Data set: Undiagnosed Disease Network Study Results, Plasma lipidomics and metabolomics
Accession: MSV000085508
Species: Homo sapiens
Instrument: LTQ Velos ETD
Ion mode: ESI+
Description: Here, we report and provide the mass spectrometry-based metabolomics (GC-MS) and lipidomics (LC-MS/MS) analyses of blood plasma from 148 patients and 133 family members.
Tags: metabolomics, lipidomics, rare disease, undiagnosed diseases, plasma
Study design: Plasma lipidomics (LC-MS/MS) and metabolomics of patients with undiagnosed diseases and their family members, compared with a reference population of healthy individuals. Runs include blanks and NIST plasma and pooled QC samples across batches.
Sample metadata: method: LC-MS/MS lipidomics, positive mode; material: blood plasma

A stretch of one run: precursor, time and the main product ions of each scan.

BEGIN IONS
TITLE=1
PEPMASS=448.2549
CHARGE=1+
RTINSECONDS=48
99.1088 17
101.0611 10
109.0822 13
113.1466 13
115.0737 16
123.0749 18
125.0299 9
141.0641 11
153.1779 8
157.1205 19
169.1398 25
187.0654 9
204.1048 10
318.2579 39
371.2209 18
381.2939 9
385.2344 18
388.3491 8
403.2833 19
413.3136 33
430.4035 29
431.2769 100
END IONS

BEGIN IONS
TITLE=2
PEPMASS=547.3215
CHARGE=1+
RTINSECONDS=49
357.2355 9
359.2064 9
373.2539 9
415.1407 11
417.2117 49
427.2290 11
433.2607 9
449.2239 23
459.3011 16
470.1333 16
471.3005 11
473.3279 18
487.0864 27
489.2648 24
501.2666 14
503.3319 21
511.4539 11
512.2644 30
528.6330 23
529.3298 100
530.2442 82
538.5927 9
END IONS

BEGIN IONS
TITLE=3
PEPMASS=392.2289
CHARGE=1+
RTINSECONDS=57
97.0434 18
99.0784 23
109.1441 8
111.0317 8
113.1149 24
115.1154 14
123.1105 13
125.1443 8
141.1109 9
149.0854 11
157.0287 25
171.0625 9
262.1665 9
280.1946 9
329.1725 19
332.3008 9
341.2179 8
347.2216 9
356.1215 9
357.2410 33
374.2547 55
375.1511 100
END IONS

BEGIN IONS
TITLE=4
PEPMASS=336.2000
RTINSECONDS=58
97.0549 15
111.1144 5
113.1375 4
131.1282 6
157.1116 8
168.1183 4
206.1213 5
222.2238 4
248.2818 11
260.2950 5
273.1237 5
276.1857 5
278.2747 11
285.1497 5
290.1039 12
292.2278 4
300.2381 8
301.2340 14
318.3530 100
319.2589 65
END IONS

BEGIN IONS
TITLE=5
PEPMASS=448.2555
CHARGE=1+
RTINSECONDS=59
97.0528 13
99.0175 16
101.1101 9
109.0544 16
111.0023 10
113.1279 12
115.0523 14
123.0430 15
141.1017 14
157.0687 16
169.0654 21
187.0316 9
204.1127 8
318.1327 41
371.2303 17
381.2443 10
385.1540 22
403.0862 16
413.1452 40
429.4767 8
430.3378 26
431.2289 100
END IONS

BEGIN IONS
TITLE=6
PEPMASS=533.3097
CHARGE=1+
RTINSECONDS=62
271.1573 9
343.2139 13
345.2798 12
359.3043 9
360.3299 10
402.4106 11
403.3313 31
413.3015 16
434.9608 24
445.3799 15
456.2212 14
457.3757 10
458.3266 9
470.3967 9
473.1937 40
475.3047 19
489.1938 13
497.3703 13
498.3817 31
515.2468 100
516.3075 73
524.7711 73
END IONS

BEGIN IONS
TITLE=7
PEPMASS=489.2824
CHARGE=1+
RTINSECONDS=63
211.1325 8
275.1495 7
283.0399 7
299.1547 8
357.1839 7
359.2017 17
369.1762 9
391.0287 14
401.2640 20
412.2177 16
414.1283 9
426.2850 17
429.0927 19
431.2046 18
443.3115 14
444.3843 13
445.3235 17
453.2854 12
454.3288 21
471.1890 100
472.3047 87
480.7846 59
END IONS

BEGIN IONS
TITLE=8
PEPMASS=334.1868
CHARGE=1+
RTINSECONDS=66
97.0567 39
109.1240 12
111.0958 17
113.0108 35
115.0587 24
123.0610 13
131.0634 11
141.0537 7
149.1465 18
157.0536 21
165.1952 9
167.1426 20
169.1384 23
171.1487 24
215.0786 9
241.2699 7
271.1288 15
274.2851 7
289.1841 16
299.0854 11
316.2336 39
317.1588 100
END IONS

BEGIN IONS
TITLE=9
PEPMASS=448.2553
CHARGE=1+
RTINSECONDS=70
97.0432 14
99.0168 14
109.0109 14
111.1007 9
113.0378 14
115.0594 16
123.0772 19
125.0802 8
127.0471 8
141.0268 15
157.0260 15
169.0266 30
203.9158 9
318.1815 42
371.2709 13
381.1597 9
385.1975 16
388.2416 8
403.2190 16
413.1543 44
430.3854 27
431.1946 100
END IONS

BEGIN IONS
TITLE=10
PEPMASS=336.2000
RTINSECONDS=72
97.0818 11
99.1162 9
101.0998 15
111.0949 8
115.0823 14
123.1533 14
131.1024 9
141.1315 8
178.2042 6
206.1708 8
243.2342 9
248.0629 12
269.2174 7
273.1637 12
276.1702 19
278.2615 7
285.1989 12
290.2278 8
300.2259 8
301.1972 17
318.2348 100
319.1996 55
END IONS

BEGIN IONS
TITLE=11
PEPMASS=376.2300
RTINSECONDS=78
97.0700 12
99.0336 40
101.0412 4
109.1311 5
111.0463 10
113.0951 10
115.1530 9
123.0651 8
137.1733 4
141.1465 8
155.0925 4
157.0618 57
169.1488 7
171.1813 7
246.2296 7
299.1855 8
313.0674 13
325.2772 4
331.2170 9
341.1798 43
358.3926 27
359.1646 100
END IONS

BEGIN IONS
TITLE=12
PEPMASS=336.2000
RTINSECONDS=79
101.0223 15
113.0420 7
115.1187 14
123.1526 7
157.1179 5
169.0807 10
206.2184 8
208.2133 9
216.2340 6
220.2274 7
222.1948 6
224.2039 6
248.1952 12
273.2916 7
276.1577 9
278.1276 17
285.1903 8
291.2762 7
294.9482 7
301.2333 11
318.1816 100
319.1810 59
END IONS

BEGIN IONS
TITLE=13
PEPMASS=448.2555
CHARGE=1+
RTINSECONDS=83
97.1110 13
99.0238 14
109.1188 11
111.1159 9
113.1094 13
115.0633 16
123.0789 12
125.0956 8
141.0933 14
157.1106 13
165.1505 8
169.0812 26
204.1868 7
243.2363 7
318.2173 33
371.2050 14
385.1772 15
397.3266 7
403.1862 16
413.2372 31
430.4220 29
431.2437 100
END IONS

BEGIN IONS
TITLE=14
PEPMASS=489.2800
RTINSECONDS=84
255.1403 8
269.1913 8
317.1456 8
329.2131 11
359.1655 21
369.3012 9
391.1102 21
401.2069 12
413.2493 9
425.3077 9
426.2418 12
429.1886 18
431.2627 12
443.3475 11
444.3437 10
445.2710 11
453.2246 9
454.2929 18
471.2116 93
472.2367 67
480.8513 62
489.2822 100
END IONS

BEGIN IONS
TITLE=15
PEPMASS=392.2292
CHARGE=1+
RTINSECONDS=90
97.0051 18
99.0317 21
101.0976 8
109.1326 8
111.0780 10
113.1470 21
115.0625 12
123.1612 15
125.1376 7
127.0289 10
141.1438 8
149.0884 11
157.0573 24
171.0568 10
262.2257 8
329.1088 16
332.3027 8
341.2660 9
347.1503 10
357.1666 35
374.3061 47
375.2003 100
END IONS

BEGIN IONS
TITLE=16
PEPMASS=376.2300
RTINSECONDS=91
97.0917 11
99.0217 33
109.0730 4
111.0271 5
113.0463 10
115.1503 6
123.0668 6
141.0699 4
153.0748 4
157.0518 52
169.0477 9
171.0946 4
183.1736 4
246.1531 7
299.0684 8
313.1610 10
331.1735 9
341.1404 43
357.3556 4
358.4331 19
359.1707 100
END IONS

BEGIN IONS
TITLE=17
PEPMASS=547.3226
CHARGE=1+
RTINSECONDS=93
255.2084 7
267.1596 7
329.1704 8
345.1526 8
415.2123 11
416.2272 9
417.2731 39
427.2194 10
433.3033 10
447.2616 8
449.1434 23
459.2918 18
471.4067 8
473.2831 7
487.3086 19
489.3962 17
500.9764 7
502.4569 8
503.3549 8
512.1553 34
529.1978 100
530.2933 66
END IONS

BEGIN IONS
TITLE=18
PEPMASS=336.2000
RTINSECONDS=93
97.0648 67
99.0437 35
101.0600 42
115.0757 64
123.0815 60
131.0705 54
164.1076 41
168.1561 37
218.1604 29
263.1214 34
318.1673 29
318.2088 100
END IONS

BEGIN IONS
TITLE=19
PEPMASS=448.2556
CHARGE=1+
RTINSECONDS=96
97.0236 13
99.0549 13
101.0379 8
109.0334 10
111.0611 10
112.9945 13
115.0272 11
123.1116 15
125.0332 8
127.1170 7
141.0714 12
157.1544 11
169.0493 20
204.1936 12
318.2597 31
371.2480 12
385.1082 16
403.3280 12
413.1830 30
429.3129 7
430.3097 21
431.1976 100
END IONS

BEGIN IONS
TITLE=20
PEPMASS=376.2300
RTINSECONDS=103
97.1090 13
99.0624 36
113.1339 7
115.0457 4
123.1326 6
125.1306 5
141.1623 5
157.0636 54
169.0903 9
171.1384 4
215.0435 5
246.1072 10
299.2517 8
313.1990 8
331.2597 11
341.1159 34
358.3941 15
359.2107 100
END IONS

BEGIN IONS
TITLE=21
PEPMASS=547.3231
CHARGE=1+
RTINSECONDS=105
303.2496 12
341.2199 11
347.2948 8
359.2837 14
387.3065 11
401.3112 9
417.3918 40
427.3321 18
443.3810 11
449.0581 24
459.2766 16
471.3996 10
487.1546 26
489.3769 20
501.4062 8
503.4674 14
511.3809 10
512.3465 36
515.3054 9
529.1974 100
530.2071 73
538.8173 9
END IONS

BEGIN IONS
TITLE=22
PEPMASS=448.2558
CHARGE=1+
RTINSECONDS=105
97.0789 12
99.0241 14
101.0363 8
109.0692 13
111.1277 9
113.0893 11
115.0614 11
123.0775 11
125.0487 8
141.1462 12
156.9708 16
169.0757 28
187.0586 8
301.1237 8
318.1747 30
371.3092 13
385.2001 14
397.2052 7
403.2375 12
413.1226 31
430.2621 25
431.1968 100
END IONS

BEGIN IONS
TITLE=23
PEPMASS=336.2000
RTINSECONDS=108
97.0578 10
99.1202 11
113.1482 10
123.1472 14
137.1478 7
159.1709 6
169.1912 9
189.1952 6
222.1585 8
248.2665 11
262.2942 6
269.2354 6
273.1084 9
276.2132 13
285.1494 11
290.2834 9
291.2670 6
294.2542 7
300.3000 14
301.2658 28
318.2428 100
319.2599 83
END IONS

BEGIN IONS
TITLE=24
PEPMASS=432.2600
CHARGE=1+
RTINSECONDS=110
99.0348 5
113.0450 6
123.0681 5
302.2060 6
355.2015 7
369.2577 6
381.3071 5
387.2046 6
397.1545 18
414.3203 12
415.2318 100
END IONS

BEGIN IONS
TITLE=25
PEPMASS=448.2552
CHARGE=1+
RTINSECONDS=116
97.0517 14
99.0325 15
101.0618 9
109.0600 11
111.1471 8
113.1477 15
115.0401 18
123.1665 18
125.1684 8
141.1517 11
157.1528 12
169.0535 26
204.1896 8
318.2249 37
371.3816 12
385.3159 15
388.2846 8
397.3687 8
403.3053 17
413.2341 34
429.4730 9
431.2741 100
END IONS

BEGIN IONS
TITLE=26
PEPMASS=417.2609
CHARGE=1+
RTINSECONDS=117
97.0239 7
99.0290 10
111.1080 5
113.0763 6
123.1214 7
141.0934 4
157.0356 12
169.1455 6
288.1912 5
337.1831 5
341.0611 12
355.1915 15
358.1535 6
373.0978 19
383.0935 30
400.4020 19
401.2080 100
END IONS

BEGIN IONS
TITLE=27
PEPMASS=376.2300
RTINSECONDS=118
97.0325 11
99.0411 29
109.0752 5
111.0058 5
113.1505 7
115.0593 5
123.1159 6
125.0986 5
139.0527 5
153.0688 4
157.0326 52
169.0579 8
171.0745 7
246.1689 5
299.1476 7
313.2686 10
316.1901 6
331.1306 10
341.1935 40
358.4355 24
359.1683 100
END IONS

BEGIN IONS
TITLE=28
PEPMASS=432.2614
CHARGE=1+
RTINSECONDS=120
113.1267 7
123.1388 6
195.1303 4
261.1941 5
263.1344 4
303.2751 9
321.1602 6
331.0068 5
335.1926 5
345.1994 12
351.1585 7
369.2730 5
370.2927 5
373.2309 18
375.2247 12
387.3680 10
388.3531 8
389.2477 9
397.3760 7
398.3036 10
415.2458 72
416.1981 100
END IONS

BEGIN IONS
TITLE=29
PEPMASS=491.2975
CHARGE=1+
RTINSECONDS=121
111.1024 14
113.0561 14
115.0659 11
123.1489 27
141.0448 10
157.0799 21
169.2025 17
345.2698 12
362.3091 37
415.4122 9
425.2959 12
429.2752 22
432.2924 31
439.3587 9
446.5339 9
456.3326 10
457.2914 45
473.4844 19
474.4105 89
475.2290 100
480.5121 11
483.2517 9
END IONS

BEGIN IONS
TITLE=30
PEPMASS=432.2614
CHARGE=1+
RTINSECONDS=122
99.0085 4
113.0838 4
123.0955 5
171.1087 4
355.1702 5
369.1682 6
381.3086 4
387.1687 7
397.1943 17
414.2979 7
415.2383 100
END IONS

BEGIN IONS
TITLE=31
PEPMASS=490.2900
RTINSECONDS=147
455.2781 56
473.2250 58
481.4118 100
END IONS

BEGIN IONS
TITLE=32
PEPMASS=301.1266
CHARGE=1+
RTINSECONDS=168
123.0740 8
139.1360 6
153.0923 8
155.1736 20
169.0791 6
181.1945 7
191.1410 9
197.0902 43
200.9611 9
209.1289 6
213.0717 61
219.0544 34
227.0317 22
240.7883 33
255.2448 27
257.2066 13
259.2228 6
265.2671 7
269.1807 16
273.1924 17
283.1841 77
284.1405 100
END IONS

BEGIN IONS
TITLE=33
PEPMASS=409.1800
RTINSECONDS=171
123.1348 16
181.1771 14
209.1430 19
223.1413 24
235.1141 14
237.0607 17
251.1465 16
277.1576 13
279.0849 27
295.1445 32
307.0814 22
309.1625 27
321.1868 35
327.1438 18
335.2801 17
349.1706 72
351.1637 26
363.2838 15
377.2118 13
390.2307 13
391.2033 100
392.1138 12
END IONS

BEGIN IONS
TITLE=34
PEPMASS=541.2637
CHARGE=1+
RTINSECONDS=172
237.0453 29
267.0922 29
281.0798 26
295.1045 31
297.1472 45
309.1272 25
311.1915 28
325.0768 32
341.1891 46
353.1625 33
409.2148 34
411.2723 93
427.1711 31
453.1246 56
467.2170 44
481.1465 73
483.3158 42
495.0639 26
523.1705 100
524.2596 36
532.1383 50
532.9131 42
END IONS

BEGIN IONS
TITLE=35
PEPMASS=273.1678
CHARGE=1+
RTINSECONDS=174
95.1216 4
151.1855 7
157.0805 5
160.9981 4
165.1031 6
171.2193 6
173.1996 8
185.1099 6
189.1825 9
191.0314 6
197.1872 4
201.2103 7
213.1119 14
215.1117 13
227.1814 28
228.2025 6
229.2036 6
231.1740 24
241.0649 10
245.1505 12
255.1447 100
256.0904 66
END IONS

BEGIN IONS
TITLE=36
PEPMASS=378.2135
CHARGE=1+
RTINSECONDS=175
95.1339 12
97.0419 44
99.0001 51
101.0992 22
111.0834 23
113.0007 29
115.0229 34
123.1672 42
137.0063 17
138.9725 24
141.0259 27
142.0318 12
155.0798 15
157.0875 40
159.0237 13
248.1261 21
315.1957 16
318.2243 14
343.1741 32
346.1338 12
360.0512 100
361.1141 94
END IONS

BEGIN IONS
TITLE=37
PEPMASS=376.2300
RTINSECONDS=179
97.0610 12
99.0423 37
101.0941 4
111.1127 7
113.1066 9
115.0428 6
123.1145 8
139.0728 4
141.0202 4
157.0285 50
169.0688 10
171.1944 4
246.2377 6
298.9752 8
313.0964 9
316.1776 5
331.2860 9
341.1211 40
358.3342 26
359.1627 100
END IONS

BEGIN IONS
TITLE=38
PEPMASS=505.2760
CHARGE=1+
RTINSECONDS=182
115.0624 13
123.1140 24
125.1119 10
139.0525 10
157.0112 27
169.1901 16
286.9378 12
333.2087 11
375.3817 10
376.2221 33
387.1966 9
399.7425 58
431.2143 14
443.2794 16
446.3945 11
455.2924 13
461.2749 15
463.4184 28
471.2637 45
487.4295 15
488.3482 54
489.2166 100
END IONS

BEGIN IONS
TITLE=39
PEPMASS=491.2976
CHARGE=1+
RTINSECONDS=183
111.0878 16
113.0292 18
115.1394 16
123.0674 23
127.0787 13
157.1220 34
181.1403 13
362.2979 63
404.3624 18
415.3276 21
429.2093 30
432.2835 36
439.1083 34
441.1523 14
449.1558 34
457.2421 63
458.6697 13
460.2345 13
473.7739 27
475.2879 100
483.6843 57
486.4644 48
END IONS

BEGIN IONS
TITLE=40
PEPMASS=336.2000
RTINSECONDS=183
95.0856 30
97.0645 99
99.0439 65
101.0591 48
115.0757 61
131.0703 60
138.0919 40
147.0646 34
153.0924 35
154.1082 31
163.0771 39
164.1090 37
236.0184 33
236.2272 29
263.1022 29
282.0301 26
295.7462 31
318.1756 46
318.2136 100
END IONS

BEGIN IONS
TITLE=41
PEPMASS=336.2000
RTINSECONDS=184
85.0276 6
101.1074 16
115.0897 20
123.1227 12
125.1375 5
131.0547 17
141.1589 7
169.1511 8
189.1031 8
206.1945 7
248.2619 8
269.1582 6
273.2774 6
276.2422 14
277.1018 25
278.2063 9
290.3469 7
300.1380 12
301.0611 11
308.2309 8
318.2397 100
319.1618 72
END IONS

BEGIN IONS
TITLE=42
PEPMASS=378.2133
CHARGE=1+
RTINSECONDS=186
97.0373 42
98.9743 68
111.0969 23
113.1021 32
115.0183 32
123.0514 28
139.1197 10
141.1545 20
155.1316 10
157.0338 40
159.1259 11
171.1295 12
248.1033 29
311.2253 9
315.1747 12
318.2039 22
320.2519 9
332.2724 9
343.2266 28
360.1656 86
361.1842 100
369.4441 11
END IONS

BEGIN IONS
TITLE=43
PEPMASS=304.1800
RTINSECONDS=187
97.0628 6
99.0605 11
113.1174 5
127.0239 4
169.0834 9
215.0556 5
227.0869 6
241.1967 7
269.1055 15
286.2228 21
287.1168 100
END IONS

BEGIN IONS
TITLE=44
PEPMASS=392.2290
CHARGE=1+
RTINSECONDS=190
97.0565 19
99.0406 30
101.1032 8
109.1346 9
113.0030 28
115.1301 15
123.0335 12
125.0616 9
127.1204 11
141.1526 8
157.0246 34
167.1019 11
171.1343 9
262.2225 9
329.1877 15
337.0555 15
341.2415 15
347.2812 11
357.2192 32
373.1628 13
374.2613 61
375.1596 100
END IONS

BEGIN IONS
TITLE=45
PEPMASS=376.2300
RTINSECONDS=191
97.0688 9
99.0257 31
109.1292 6
111.0482 7
113.0572 12
115.0613 6
123.0517 7
125.0972 4
139.0797 5
141.0900 7
157.0549 35
169.1808 8
246.1709 6
299.1226 9
313.0531 10
316.2740 5
325.2501 4
331.2682 6
341.1846 33
358.3943 21
359.2007 100
367.6559 8
END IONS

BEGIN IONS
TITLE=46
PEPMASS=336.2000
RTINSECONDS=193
97.1130 14
99.0705 11
101.1116 17
113.0592 13
115.0474 18
123.1319 9
131.1059 8
141.1102 9
169.1139 11
248.2527 7
273.1079 8
276.2060 11
277.2030 30
278.2413 17
290.1853 10
292.2867 6
294.1226 8
300.2669 10
301.2059 10
304.3700 7
318.2272 100
319.1222 70
END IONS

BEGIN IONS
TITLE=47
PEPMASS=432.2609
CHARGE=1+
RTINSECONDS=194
99.0508 5
123.1424 5
275.1910 5
303.1733 10
312.9948 5
319.1380 5
321.1178 5
333.3448 7
356.2744 8
370.2961 6
373.2157 17
375.2259 8
382.2654 6
387.1928 15
388.3615 6
389.2035 7
392.2025 7
397.3759 11
398.2226 12
415.2509 63
416.2452 100
424.8466 7
END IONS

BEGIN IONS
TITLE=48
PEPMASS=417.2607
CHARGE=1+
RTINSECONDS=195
97.1099 5
111.0884 5
113.0237 7
123.0874 7
141.1009 5
156.9705 9
169.1415 6
197.2131 4
283.1797 4
341.1151 14
355.1680 13
358.1872 6
365.2830 4
373.2361 8
383.1744 25
400.2398 20
401.1732 100
END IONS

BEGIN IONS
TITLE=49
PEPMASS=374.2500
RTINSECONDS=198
86.1018 14
111.1007 5
113.0414 10
123.0700 5
146.0974 18
169.0935 7
297.1546 10
311.2367 8
329.1648 11
339.1726 19
356.2893 19
357.1865 100
END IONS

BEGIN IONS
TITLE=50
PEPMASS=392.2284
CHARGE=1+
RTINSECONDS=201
97.0821 17
99.1288 24
111.0212 7
113.0356 23
115.1303 10
123.1521 13
141.1626 8
153.1660 8
157.1365 24
169.1451 12
171.1555 8
262.2421 7
329.2191 16
341.1532 12
347.2580 7
351.1429 8
356.1669 10
357.1389 32
373.2492 12
374.2980 56
375.1836 100
384.2456 9
END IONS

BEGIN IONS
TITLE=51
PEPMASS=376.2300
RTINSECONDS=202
97.0597 9
99.0802 28
111.0561 6
113.0259 10
115.0231 6
123.0275 10
125.1246 4
156.9865 46
169.1287 9
209.0302 9
246.1193 5
299.1846 7
301.1822 4
313.2036 9
316.2756 6
331.1335 7
341.1539 37
358.3421 21
359.1844 100
END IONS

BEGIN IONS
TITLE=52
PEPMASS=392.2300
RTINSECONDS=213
97.0501 14
99.0866 20
111.0728 9
113.1351 23
115.0703 9
123.1339 13
141.1130 8
148.9541 8
157.1411 27
171.1825 8
262.2414 8
315.2010 10
329.1493 15
332.1621 12
347.1894 8
351.0653 11
356.4070 7
357.1940 33
373.3484 13
374.3167 63
375.1872 100
384.2845 14
END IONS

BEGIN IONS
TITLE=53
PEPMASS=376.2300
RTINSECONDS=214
97.0365 12
99.0289 35
101.1197 5
109.1319 5
111.0852 7
113.0375 9
115.0707 5
123.1178 8
125.0670 5
141.0890 6
157.0532 50
169.0223 9
215.1961 5
246.1916 6
299.0789 8
313.2311 10
331.2271 7
341.0699 43
357.3707 5
358.3837 27
359.1461 100
376.2272 17
END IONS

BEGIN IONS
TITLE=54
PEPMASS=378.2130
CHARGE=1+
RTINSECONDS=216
97.1076 50
99.0717 54
101.1043 32
109.0862 13
111.1488 16
113.1094 35
115.0436 61
123.1645 24
137.1435 15
139.0128 22
141.0572 29
142.1741 12
157.0520 47
171.0555 15
231.0496 15
248.0772 35
315.3001 12
318.1793 14
343.1127 30
360.2551 57
361.1382 100
369.8831 14
END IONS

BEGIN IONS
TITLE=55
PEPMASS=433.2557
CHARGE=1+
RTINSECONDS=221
97.1156 10
99.1170 16
101.1184 8
111.1155 8
113.0440 11
115.0790 8
123.0709 15
141.1360 11
157.0548 16
169.1274 12
215.1268 7
304.1657 12
357.2491 8
371.2510 14
374.2738 8
383.2302 11
389.2921 11
399.1685 36
415.2742 15
416.4400 44
417.2291 100
425.7023 23
END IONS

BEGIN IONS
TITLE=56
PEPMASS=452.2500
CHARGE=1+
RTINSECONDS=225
97.0928 18
98.9927 29
111.1431 11
113.0561 25
123.0524 23
139.0783 12
141.1044 9
321.1561 11
322.3615 11
364.2363 12
390.2936 20
391.2045 10
392.1607 33
394.3148 10
407.2516 11
411.3237 13
416.3794 10
417.2758 26
433.3625 26
434.2944 100
435.3365 60
443.9103 24
END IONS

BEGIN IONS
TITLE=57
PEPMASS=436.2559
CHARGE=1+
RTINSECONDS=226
97.0855 21
99.0356 35
113.0117 17
115.0700 12
123.0451 22
125.0791 10
141.1378 14
156.9966 35
306.3031 16
321.1584 16
373.3432 15
375.2546 11
376.1897 25
377.2695 16
378.2685 13
390.3139 11
391.2801 12
401.1340 36
417.2594 34
418.2525 100
419.1785 98
428.3380 15
END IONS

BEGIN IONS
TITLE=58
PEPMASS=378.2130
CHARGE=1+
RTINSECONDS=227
97.0440 43
99.0517 56
113.1065 44
115.1216 38
123.1409 26
131.0900 7
139.0631 14
141.0670 30
153.1650 9
157.0978 49
159.1328 9
185.1602 8
231.1694 11
248.0447 33
290.3043 8
311.3630 16
315.0798 13
318.2580 19
337.1241 29
343.1781 30
360.2415 61
361.2375 100
END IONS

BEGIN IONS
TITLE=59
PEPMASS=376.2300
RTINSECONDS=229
97.0774 10
99.0260 37
101.1317 5
109.0775 5
111.1311 5
113.0383 13
115.1321 6
123.0411 7
141.0935 5
153.1202 5
157.0441 53
169.1281 10
171.1515 6
183.1858 4
215.1404 5
246.2439 9
299.2296 10
313.2531 8
331.1954 10
341.0791 42
358.3583 23
359.1713 100
END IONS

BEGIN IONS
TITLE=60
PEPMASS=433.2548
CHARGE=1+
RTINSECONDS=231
97.0788 10
99.0712 17
109.0959 9
111.0516 9
113.0515 15
123.0567 16
125.0858 8
141.1541 9
157.0782 16
169.1042 8
304.1889 15
327.0089 14
355.6801 54
357.2501 8
371.3849 11
374.2594 9
389.1842 11
399.2178 33
415.3506 18
416.3402 39
417.2295 100
425.7867 39
END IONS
